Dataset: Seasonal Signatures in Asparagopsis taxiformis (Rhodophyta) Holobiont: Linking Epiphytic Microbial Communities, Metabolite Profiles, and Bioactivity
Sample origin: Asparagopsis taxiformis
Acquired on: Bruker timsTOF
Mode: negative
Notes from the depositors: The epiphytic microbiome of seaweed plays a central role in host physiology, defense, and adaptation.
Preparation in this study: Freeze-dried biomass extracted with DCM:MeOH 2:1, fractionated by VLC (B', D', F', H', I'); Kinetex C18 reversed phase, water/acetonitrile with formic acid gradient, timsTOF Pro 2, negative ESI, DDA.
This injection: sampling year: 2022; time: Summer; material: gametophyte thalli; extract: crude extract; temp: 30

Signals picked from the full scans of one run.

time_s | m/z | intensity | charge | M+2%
12 | 158.9444 | 1.0e3 | - | -
16 | 156.9432 | 1.3e3 | - | -
20 | 142.9962 | 1.2e3 | - | -
22 | 346.8479 | 1.3e3 | - | -
25 | 132.0306 | 3.5e3 | - | -
27 | 101.0247 | 2.8e3 | - | -
29 | 277.0066 | 3.2e3 | - | -
29 | 286.9301 | 3.0e3 | - | -
31 | 273.0388 | 3.3e3 | - | -
31 | 350.7345 | 3.1e3 | - | -
33 | 173.0310 | 3.4e3 | - | -
33 | 170.9788 | 3.4e3 | - | -
33 | 156.8886 | 3.1e3 | - | -
33 | 323.0233 | 2.8e3 | - | -
33 | 235.0824 | 2.5e3 | - | -
33 | 143.0354 | 2.5e3 | - | -
34 | 320.9321 | 3.7e3 | - | -
34 | 403.0719 | 3.6e3 | - | -
34 | 351.0623 | 3.5e3 | - | -
34 | 269.0139 | 3.4e3 | - | -
34 | 275.0753 | 3.3e3 | - | -
34 | 310.9589 | 2.5e3 | - | -
34 | 179.9207 | 2.4e3 | - | -
34 | 501.0275 | 2.2e3 | - | -
36 | 287.0117 | 3.3e3 | - | -
36 | 115.0251 | 2.5e3 | - | -
36 | 172.9949 | 2.4e3 | - | -
38 | 144.9999 | 3.0e3 | - | -
38 | 160.9772 | 2.7e3 | - | -
38 | 236.9928 | 2.5e3 | - | -
38 | 332.9827 | 1.8e3 | - | -
38 | 158.9978 | 1.5e3 | - | -
40 | 296.6881 | 2.5e3 | - | -
40 | 302.9890 | 2.1e3 | - | -
40 | 294.6901 | 1.8e3 | - | -
42 | 132.9823 | 3.0e3 | - | -
42 | 132.9700 | 1.9e3 | - | -
45 | 346.9275 | 1.8e3 | - | -
47 | 372.8239 | 3.5e3 | - | -
47 | 104.9751 | 2.7e3 | - | -
